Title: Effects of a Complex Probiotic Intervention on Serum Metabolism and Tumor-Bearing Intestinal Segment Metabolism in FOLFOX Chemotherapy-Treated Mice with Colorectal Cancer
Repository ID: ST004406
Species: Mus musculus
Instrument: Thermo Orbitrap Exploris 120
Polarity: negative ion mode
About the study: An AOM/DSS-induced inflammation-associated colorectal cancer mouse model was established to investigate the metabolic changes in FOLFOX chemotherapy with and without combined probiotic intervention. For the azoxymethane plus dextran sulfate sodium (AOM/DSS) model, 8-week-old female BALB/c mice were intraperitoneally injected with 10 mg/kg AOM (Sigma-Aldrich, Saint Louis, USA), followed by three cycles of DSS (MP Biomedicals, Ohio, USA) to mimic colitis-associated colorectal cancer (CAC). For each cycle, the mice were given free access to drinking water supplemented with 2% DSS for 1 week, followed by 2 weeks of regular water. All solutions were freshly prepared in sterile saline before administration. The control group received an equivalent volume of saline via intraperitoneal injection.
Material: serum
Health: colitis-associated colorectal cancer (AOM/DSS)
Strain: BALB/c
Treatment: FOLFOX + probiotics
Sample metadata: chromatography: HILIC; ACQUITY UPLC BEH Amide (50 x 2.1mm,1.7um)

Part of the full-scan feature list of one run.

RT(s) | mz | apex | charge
152 | 89.029 | 2.5e4 | -
152 | 143.071 | 2.5e4 | -
152 | 180.027 | 2.3e4 | -
153 | 358.168 | 4.4e5 | 1
153 | 139.026 | 1.9e5 | -
153 | 160.040 | 1.5e5 | -
153 | 327.217 | 6.6e4 | -
153 | 200.042 | 6.0e4 | -
153 | 356.170 | 5.0e4 | -
153 | 297.170 | 4.8e4 | -
153 | 300.951 | 4.6e4 | -
153 | 255.214 | 4.4e4 | -
153 | 260.087 | 4.0e4 | -
153 | 205.122 | 3.7e4 | -
153 | 271.165 | 3.4e4 | -
153 | 220.031 | 2.9e4 | -
153 | 138.987 | 2.9e4 | -
153 | 263.037 | 2.8e4 | -
153 | 206.020 | 2.8e4 | -
153 | 235.952 | 2.4e4 | -
153 | 135.970 | 2.3e4 | -
153 | 173.025 | 3.9e5 | 1
153 | 215.082 | 1.1e5 | -
153 | 254.014 | 1.1e5 | -
153 | 172.029 | 9.8e4 | -
153 | 158.020 | 3.8e4 | -
153 | 192.958 | 2.6e4 | -
154 | 148.970 | 4.5e4 | -
155 | 325.087 | 8.8e5 | 1
155 | 243.159 | 1.7e5 | -
155 | 464.300 | 1.2e5 | -
155 | 342.086 | 1.1e5 | -
155 | 303.093 | 5.5e4 | -
155 | 255.046 | 5.2e4 | -
155 | 204.063 | 4.3e4 | -
155 | 279.046 | 2.7e4 | -
156 | 249.048 | 4.7e5 | -
156 | 246.074 | 3.3e5 | -
156 | 322.059 | 2.3e5 | 1
156 | 146.045 | 1.3e5 | -
156 | 217.051 | 1.2e5 | -
156 | 404.062 | 7.4e4 | -
156 | 265.022 | 5.8e4 | -
156 | 309.057 | 4.1e4 | -
156 | 223.019 | 2.7e4 | -
156 | 228.083 | 4.9e5 | -
156 | 432.249 | 2.3e5 | -
156 | 116.035 | 1.8e5 | -
156 | 262.047 | 1.1e5 | -
156 | 216.087 | 9.9e4 | -
156 | 351.131 | 9.3e4 | -
156 | 260.077 | 8.0e4 | -
156 | 204.012 | 7.0e4 | -
156 | 165.068 | 3.5e4 | -
156 | 279.252 | 2.6e4 | -
157 | 103.035 | 1.4e6 | -
157 | 385.160 | 1.3e6 | 1
157 | 307.083 | 8.9e5 | 1
157 | 366.202 | 7.7e5 | 1
157 | 330.166 | 6.3e5 | 1
157 | 369.176 | 4.4e5 | -
157 | 340.123 | 3.5e5 | -
157 | 285.084 | 3.1e5 | -
157 | 256.058 | 2.9e5 | -
157 | 327.191 | 2.4e5 | -
157 | 278.087 | 2.1e5 | -
157 | 159.040 | 2.0e5 | -
157 | 398.265 | 2.0e5 | -
157 | 288.059 | 1.7e5 | -
157 | 510.270 | 1.7e5 | -
157 | 197.092 | 1.6e5 | -
157 | 342.157 | 1.5e5 | -
157 | 191.019 | 1.5e5 | -
157 | 408.130 | 1.3e5 | -
157 | 427.171 | 1.3e5 | -
157 | 258.055 | 1.2e5 | -
157 | 285.129 | 1.2e5 | -
157 | 99.008 | 1.1e5 | -
157 | 301.058 | 1.1e5 | -
157 | 294.178 | 1.0e5 | -
157 | 175.097 | 9.7e4 | -
157 | 244.082 | 9.6e4 | -
157 | 112.040 | 9.0e4 | -
157 | 225.064 | 7.2e4 | -
157 | 361.070 | 7.0e4 | -
157 | 74.024 | 6.6e4 | -
157 | 156.066 | 6.5e4 | -
157 | 225.108 | 6.1e4 | -
157 | 198.089 | 6.0e4 | -
157 | 382.134 | 5.3e4 | -
157 | 308.108 | 4.8e4 | -
157 | 188.092 | 4.3e4 | -
157 | 104.043 | 3.8e4 | -
157 | 134.047 | 3.3e4 | -
157 | 365.119 | 3.3e4 | -
157 | 352.212 | 3.2e4 | -
157 | 451.088 | 3.0e4 | -
157 | 99.021 | 2.6e4 | -
158 | 310.149 | 4.3e5 | 1
158 | 293.207 | 4.1e5 | -
158 | 214.108 | 3.5e5 | -
158 | 299.097 | 3.5e5 | -
158 | 383.144 | 3.4e5 | 1
158 | 87.020 | 3.1e5 | -
158 | 212.089 | 3.1e5 | -
158 | 288.075 | 2.8e5 | 1
158 | 460.184 | 2.7e5 | -
158 | 75.008 | 2.6e5 | -
158 | 319.090 | 2.6e5 | -
158 | 102.038 | 2.6e5 | -
158 | 306.087 | 2.1e5 | -
158 | 269.087 | 1.9e5 | -
158 | 365.088 | 1.8e5 | -
158 | 313.168 | 1.8e5 | -
158 | 158.081 | 1.5e5 | -
158 | 99.028 | 1.5e5 | -
158 | 296.225 | 1.4e5 | -
158 | 252.061 | 1.4e5 | -
158 | 337.093 | 1.3e5 | -
158 | 208.028 | 1.3e5 | -
158 | 220.082 | 1.2e5 | -
158 | 174.076 | 1.1e5 | -
158 | 276.076 | 1.1e5 | -
158 | 215.108 | 1.0e5 | -
158 | 228.063 | 1.0e5 | -
158 | 241.037 | 9.9e4 | -
158 | 316.116 | 9.8e4 | -
158 | 131.084 | 9.6e4 | -
158 | 262.092 | 9.1e4 | -
158 | 272.098 | 8.5e4 | -
158 | 255.071 | 8.4e4 | -
158 | 157.025 | 7.4e4 | -
158 | 85.029 | 7.2e4 | -
158 | 208.118 | 7.1e4 | -
158 | 342.118 | 7.1e4 | -
158 | 217.061 | 6.9e4 | -
158 | 304.033 | 5.6e4 | -
158 | 204.079 | 5.5e4 | -
158 | 249.024 | 5.4e4 | -
158 | 380.099 | 4.9e4 | -
158 | 338.134 | 4.6e4 | -
158 | 215.064 | 4.5e4 | -
158 | 311.294 | 4.5e4 | -
158 | 280.102 | 4.3e4 | -
158 | 72.993 | 4.2e4 | -
158 | 163.024 | 3.9e4 | -
158 | 320.078 | 3.7e4 | -
158 | 407.133 | 3.7e4 | -
158 | 102.031 | 3.4e4 | -
158 | 351.072 | 3.3e4 | -
158 | 100.040 | 3.0e4 | -
158 | 140.035 | 2.9e4 | -
158 | 167.045 | 2.6e4 | -
158 | 366.107 | 1.7e6 | -
158 | 189.066 | 7.9e5 | 1
158 | 277.072 | 4.3e5 | 1
158 | 333.058 | 2.9e5 | -
158 | 200.092 | 2.8e5 | 1
158 | 117.019 | 2.5e5 | -
158 | 154.036 | 1.8e5 | -
158 | 71.014 | 1.6e5 | -
158 | 359.118 | 1.5e5 | -
158 | 188.082 | 1.4e5 | -
158 | 374.144 | 1.3e5 | 1
158 | 234.998 | 1.3e5 | -
158 | 410.146 | 1.2e5 | -
158 | 267.082 | 1.2e5 | -
158 | 291.094 | 1.1e5 | -
158 | 236.104 | 1.0e5 | -
158 | 237.972 | 9.7e4 | -
158 | 379.066 | 8.8e4 | -
158 | 115.003 | 8.7e4 | -
158 | 324.092 | 8.5e4 | -
158 | 165.033 | 8.3e4 | -
158 | 177.040 | 7.9e4 | -
158 | 286.964 | 7.4e4 | -
158 | 183.077 | 6.4e4 | -
158 | 335.078 | 6.0e4 | -
158 | 288.962 | 5.0e4 | -
158 | 227.139 | 5.0e4 | -
158 | 252.098 | 5.0e4 | -
158 | 105.019 | 4.2e4 | -
158 | 481.234 | 3.9e4 | -
158 | 90.009 | 3.8e4 | -
158 | 252.144 | 3.5e4 | -
158 | 83.013 | 3.2e4 | -
158 | 100.004 | 3.0e4 | -
158 | 163.061 | 2.9e4 | -
158 | 228.159 | 2.4e4 | -
159 | 176.092 | 1.4e6 | 1
159 | 398.165 | 1.0e6 | 1
159 | 283.029 | 5.6e5 | 1
159 | 169.061 | 3.9e5 | 1
159 | 437.213 | 3.4e5 | -
159 | 102.056 | 1.9e5 | -
159 | 263.057 | 1.9e5 | -
159 | 88.040 | 1.8e5 | -
159 | 193.035 | 1.7e5 | -
159 | 207.077 | 1.7e5 | -
159 | 209.066 | 1.5e5 | -
159 | 150.022 | 1.4e5 | -
159 | 247.165 | 1.4e5 | -
159 | 129.019 | 1.4e5 | -
159 | 282.032 | 1.3e5 | -
159 | 439.192 | 1.3e5 | -
159 | 325.075 | 1.2e5 | -
159 | 185.012 | 1.2e5 | -
159 | 387.139 | 1.0e5 | -
159 | 190.050 | 1.0e5 | -
159 | 473.238 | 8.9e4 | -
159 | 384.197 | 8.8e4 | -
159 | 221.154 | 8.7e4 | -
159 | 325.160 | 7.7e4 | -
159 | 349.123 | 7.7e4 | -
159 | 232.064 | 7.6e4 | -
159 | 154.061 | 7.6e4 | -
159 | 205.052 | 6.5e4 | -
159 | 113.035 | 6.4e4 | -
159 | 262.060 | 4.6e4 | -
159 | 172.957 | 4.5e4 | -
159 | 195.050 | 4.2e4 | -
159 | 271.067 | 4.0e4 | -
159 | 155.020 | 3.6e4 | -
159 | 191.055 | 3.0e4 | -
160 | 215.032 | 1.1e6 | 1
160 | 281.098 | 5.4e5 | 1
160 | 635.281 | 3.3e5 | -
160 | 428.176 | 1.9e5 | -
160 | 322.076 | 1.8e5 | -
160 | 303.080 | 1.5e5 | 1
160 | 300.106 | 1.3e5 | -
160 | 128.071 | 1.3e5 | -
160 | 313.039 | 7.1e4 | -
160 | 200.103 | 7.0e4 | -
160 | 254.079 | 6.2e4 | -
160 | 253.056 | 5.7e4 | -
160 | 158.045 | 4.1e4 | -
160 | 102.019 | 3.9e4 | -
160 | 329.108 | 3.1e4 | -
160 | 210.016 | 2.8e4 | -
160 | 397.114 | 4.9e5 | 1
160 | 406.151 | 1.3e5 | -
160 | 396.118 | 1.2e5 | -
160 | 336.134 | 1.1e5 | -
160 | 219.977 | 9.7e4 | -
160 | 143.991 | 8.6e4 | -
160 | 457.235 | 7.5e4 | -
160 | 199.058 | 5.8e4 | -
161 | 146.045 | 1.6e5 | -
161 | 159.056 | 9.5e4 | -
161 | 381.083 | 8.6e4 | -
161 | 332.153 | 3.6e4 | -
161 | 354.102 | 3.6e4 | -
161 | 236.077 | 2.7e4 | -
162 | 146.965 | 1.7e6 | -
162 | 245.042 | 2.2e5 | -
162 | 203.045 | 1.7e5 | -
162 | 247.039 | 7.8e4 | -
162 | 162.939 | 7.0e4 | -
162 | 229.007 | 6.5e4 | -
162 | 164.021 | 4.0e4 | -
162 | 222.951 | 3.4e4 | -
162 | 309.057 | 2.4e4 | -
162 | 181.047 | 1.1e6 | 1
162 | 272.061 | 1.0e6 | 1
162 | 325.087 | 8.9e5 | 1
162 | 244.043 | 6.4e5 | -
162 | 299.072 | 6.1e5 | 1
162 | 433.235 | 1.4e5 | 1
162 | 138.042 | 1.1e5 | -
162 | 277.119 | 7.3e4 | -
162 | 409.235 | 4.7e4 | -
162 | 311.222 | 3.6e4 | -
162 | 330.030 | 3.6e4 | -
162 | 255.046 | 3.3e4 | -
162 | 274.050 | 3.0e4 | -
162 | 356.170 | 2.8e4 | -
162 | 266.041 | 2.6e4 | -
163 | 139.026 | 3.1e5 | -
163 | 254.014 | 9.4e4 | -
163 | 148.970 | 3.9e4 | -
163 | 330.137 | 3.8e4 | -
164 | 303.093 | 7.2e4 | -
164 | 171.040 | 5.6e4 | -
164 | 225.926 | 5.3e4 | -
164 | 253.092 | 2.7e4 | -
164 | 235.953 | 2.6e4 | -
164 | 224.003 | 2.5e4 | -
164 | 209.948 | 8.4e5 | 1
164 | 488.003 | 3.0e5 | -
164 | 282.983 | 1.4e5 | -
164 | 364.086 | 1.2e5 | -
164 | 468.170 | 8.2e4 | -
164 | 503.977 | 8.0e4 | -
164 | 693.023 | 7.3e4 | -
164 | 419.115 | 5.7e4 | -
164 | 351.986 | 4.1e4 | -
164 | 194.905 | 3.8e4 | -
164 | 411.093 | 2.8e4 | -
165 | 165.005 | 1.3e6 | 1
165 | 387.052 | 1.0e6 | 1
165 | 116.035 | 7.2e5 | -
165 | 267.008 | 6.7e5 | 1
165 | 403.026 | 5.2e5 | 1
165 | 608.046 | 3.7e5 | 1
165 | 592.072 | 3.4e5 | -
165 | 259.012 | 3.0e5 | -
165 | 472.029 | 2.6e5 | -
165 | 279.089 | 1.2e5 | -
165 | 285.045 | 1.0e5 | -
165 | 463.037 | 8.8e4 | -
165 | 624.020 | 8.8e4 | -
165 | 134.894 | 8.5e4 | -
165 | 184.035 | 8.4e4 | -
165 | 461.126 | 7.0e4 | -
165 | 545.040 | 6.6e4 | -
165 | 74.024 | 6.6e4 | -
165 | 469.055 | 6.5e4 | -
165 | 485.028 | 6.3e4 | -
165 | 445.131 | 5.9e4 | -
165 | 342.994 | 5.6e4 | -
165 | 425.009 | 5.0e4 | -
165 | 295.154 | 4.7e4 | -
165 | 445.010 | 4.3e4 | -
165 | 460.984 | 4.2e4 | -
165 | 255.214 | 4.0e4 | -
165 | 690.049 | 2.5e4 | -
165 | 296.230 | 2.3e4 | -
166 | 181.071 | 1.4e6 | 1
166 | 217.047 | 9.2e5 | -
166 | 244.066 | 8.0e5 | 1
166 | 368.123 | 7.2e5 | -
166 | 229.118 | 2.9e5 | -
166 | 219.045 | 2.7e5 | -
166 | 235.081 | 1.9e5 | -
166 | 340.020 | 1.9e5 | -
166 | 751.414 | 1.3e5 | 2
166 | 276.076 | 1.3e5 | -
166 | 259.129 | 1.1e5 | -
166 | 349.050 | 4.7e4 | -
166 | 409.033 | 4.3e4 | -
166 | 339.055 | 3.7e4 | -
167 | 179.020 | 7.4e5 | -
167 | 277.072 | 4.7e5 | 1
167 | 264.034 | 1.8e5 | -
167 | 414.234 | 1.5e5 | -
167 | 144.066 | 1.2e5 | -
167 | 142.050 | 1.2e5 | -
167 | 339.091 | 8.3e4 | -
167 | 572.125 | 7.0e4 | -
167 | 437.289 | 4.8e4 | -
167 | 383.993 | 4.4e4 | -
167 | 286.016 | 3.5e4 | -
167 | 139.026 | 1.9e6 | 1
167 | 130.050 | 3.8e5 | -
167 | 183.028 | 2.8e5 | -
167 | 82.029 | 2.0e5 | -
167 | 156.052 | 1.5e5 | -
167 | 127.026 | 9.4e4 | -
167 | 422.023 | 9.0e4 | -
167 | 226.057 | 5.7e4 | -
167 | 296.098 | 5.6e4 | -
167 | 316.061 | 5.4e4 | -
167 | 335.133 | 5.1e4 | -
167 | 313.077 | 5.0e4 | -
167 | 133.050 | 4.7e4 | -
167 | 519.999 | 4.4e4 | -
167 | 251.095 | 4.1e4 | -
167 | 346.036 | 3.7e4 | -
167 | 504.024 | 3.3e4 | -
167 | 331.263 | 3.3e4 | -
167 | 343.087 | 3.2e4 | -
168 | 344.134 | 7.9e5 | 1
168 | 278.087 | 6.7e5 | -
168 | 310.150 | 6.0e5 | 1
168 | 243.098 | 4.3e5 | -
168 | 96.020 | 3.5e5 | -
168 | 117.019 | 3.0e5 | -
168 | 283.028 | 2.8e5 | -
168 | 283.097 | 2.2e5 | -
168 | 281.087 | 2.1e5 | -
168 | 99.008 | 1.5e5 | -
168 | 240.098 | 1.4e5 | -
168 | 179.064 | 1.4e5 | -
168 | 285.100 | 1.3e5 | -
168 | 174.992 | 1.2e5 | -
168 | 151.006 | 1.1e5 | -
168 | 130.998 | 1.1e5 | -
168 | 196.061 | 1.1e5 | -
168 | 349.124 | 1.1e5 | -
168 | 383.145 | 1.0e5 | -
168 | 223.019 | 9.4e4 | -
168 | 313.168 | 9.1e4 | -
168 | 265.068 | 8.7e4 | -
168 | 366.138 | 8.5e4 | -
168 | 396.982 | 8.4e4 | -
168 | 321.066 | 7.6e4 | -
168 | 192.028 | 6.7e4 | -
168 | 293.048 | 5.8e4 | -
168 | 297.081 | 5.7e4 | -
